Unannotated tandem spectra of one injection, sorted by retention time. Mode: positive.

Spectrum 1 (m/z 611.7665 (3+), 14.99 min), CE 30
Major, above 50% of base peak: 133.0858. Moderate, 10-50%: 175.1324, 177.1121, 221.1382, 233.1746, 237.0766, 679.4106, 754.4781. Minor, below 10%: 136.1100, 150.2344, 157.1225, 175.1202, 193.0489, 219.7644, 291.2169, 349.2613, 407.3044, 454.6654, 503.5647, 680.4231, 696.4457, 734.4998, 772.4610, 870.5635, 871.3911, 1218.8337, 1263.4087, 1568.8593.

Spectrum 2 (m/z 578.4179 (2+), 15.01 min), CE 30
Major, above 50% of base peak: 101.0597. Moderate, 10-50%: 117.0910. Minor, below 10%: 82.5504, 87.0441, 89.0598, 99.0805, 101.0963, 102.0629, 115.0752, 127.0809, 133.0860, 139.5613, 157.1229, 159.1021, 175.1331, 177.1124, 189.3289, 193.0496, 233.1746, 251.0911, 266.6122, 291.2171, 367.3095, 678.1895, 718.9704, 771.7612, 771.8933, 864.6191.

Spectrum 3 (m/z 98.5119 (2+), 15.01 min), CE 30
Major, above 50% of base peak: 67.8074, 72.9377. Moderate, 10-50%: 56.9428, 62.8485, 67.8035, 72.9412, 90.9476, 113.9635, 122.2808, 122.6294, 174.2263, 182.2392.

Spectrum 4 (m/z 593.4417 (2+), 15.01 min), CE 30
Major, above 50% of base peak: 117.0909, 175.1328. Moderate, 10-50%: 87.0441, 89.0598, 99.0806, 101.0596, 115.0756, 233.1753. Minor, below 10%: 97.0644, 101.0961, 133.0860, 137.1062, 157.1220, 181.5779, 291.2168, 337.1856, 344.2354, 349.2568, 407.2975, 536.4289, 584.9250, 771.7648, 820.5934, 821.6010, 878.6375, 879.6483, 936.6743, 956.8153.

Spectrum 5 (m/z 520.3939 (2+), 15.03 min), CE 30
Major, above 50% of base peak: 87.0442, 115.0753, 117.0909, 175.1328. Moderate, 10-50%: 97.4259, 99.0803, 101.0961, 108.0856, 157.1225, 204.1537, 233.1749, 262.1957, 291.2162, 503.3661. Minor, below 10%: 79.0651, 81.0699, 97.0647, 116.0785, 118.0944, 133.0855, 137.1067, 159.1385, 176.1361, 251.1849, 262.6966, 349.2581, 367.2685, 407.3003.

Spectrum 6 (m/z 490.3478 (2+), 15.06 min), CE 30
Major, above 50% of base peak: 87.0442. Moderate, 10-50%: 117.0910. Minor, below 10%: 70.6276, 99.0804, 101.0962, 113.3632, 115.0755, 123.6493, 157.1223, 159.1377, 175.1332, 176.1359, 203.1282, 215.1658, 221.1387, 233.1742, 266.5410, 337.2228, 363.0935, 395.2636, 594.8245, 655.9391, 759.3043, 811.8823, 856.2358.

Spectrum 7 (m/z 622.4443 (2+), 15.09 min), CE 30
Major, above 50% of base peak: 87.0441. Moderate, 10-50%: 89.0596, 101.0597, 115.0751, 117.0909, 133.0863, 175.1326, 233.1754. Minor, below 10%: 88.0475, 97.0646, 97.4249, 99.0802, 101.0962, 131.0697, 149.0234, 157.1220, 177.1119, 193.0496, 195.1228, 203.1275, 261.1699, 291.2160, 385.0921, 395.2599, 792.5634, 850.6011, 908.6401, 966.6849.

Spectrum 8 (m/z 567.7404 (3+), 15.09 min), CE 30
Major, above 50% of base peak: 117.0908, 133.0859, 175.1329, 233.1749. Moderate, 10-50%: 157.1222, 159.1401, 170.7491, 171.1013, 177.1123, 200.7053, 221.1385, 257.2485, 291.2174, 547.3318, 605.3702, 606.3648, 622.4053, 680.4453, 738.4805, 772.2378, 794.7960, 854.5503, 1434.1210, 1578.5625, 1644.5903. Minor, below 10%: 185.5917, 358.3679, 440.3621.

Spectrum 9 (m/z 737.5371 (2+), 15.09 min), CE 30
Major, above 50% of base peak: 115.0754, 117.0910, 133.0859, 175.1330. Moderate, 10-50%: 110.0362, 149.0233, 157.1223, 177.1120, 193.0494, 206.0579, 233.1745, 237.0756, 281.1013, 284.7061, 291.2171. Minor, below 10%: 103.0391, 108.0855, 110.5378, 159.1379, 206.5591, 241.6877, 255.6845, 270.7086, 325.1276, 349.2576, 385.0899, 395.2642, 407.2977.

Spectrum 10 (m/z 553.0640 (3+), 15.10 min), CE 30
Major, above 50% of base peak: 115.0750, 117.0907, 133.0857, 175.1331. Moderate, 10-50%: 134.7797, 157.1222, 177.1124, 190.4058, 233.1753, 291.2152, 355.0680, 371.1010, 473.3449, 503.3060, 561.3446, 636.4189, 752.4879, 985.6675, 1220.2157, 1270.8739.

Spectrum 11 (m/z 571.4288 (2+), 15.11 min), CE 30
Major, above 50% of base peak: 117.0910. Moderate, 10-50%: 87.0441, 89.0598, 97.4224, 101.0599, 115.0755, 133.0861, 175.1330, 233.1744. Minor, below 10%: 97.0647, 97.4292, 99.0805, 101.0962, 103.0751, 108.0854, 131.0698, 291.2173, 349.2597, 407.3009, 562.9142, 753.0687, 771.7874, 776.5756, 835.6152, 869.3018, 875.6289, 892.6556, 1014.7713.

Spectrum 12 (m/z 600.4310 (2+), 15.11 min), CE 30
Major, above 50% of base peak: 87.0442. Moderate, 10-50%: 89.0599, 97.4264, 115.0753, 117.0909, 133.0859, 175.1329, 233.1746, 283.2636, 344.3176. Minor, below 10%: 86.4927, 88.0474, 97.4206, 99.0802, 101.0598, 101.0959, 103.0753, 131.0709, 157.1223, 203.1278, 206.0570, 216.2914, 236.7204, 261.1700, 424.8423, 451.9825, 494.4930, 806.5753.

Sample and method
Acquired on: Thermo Scientific Q Exactive Plus
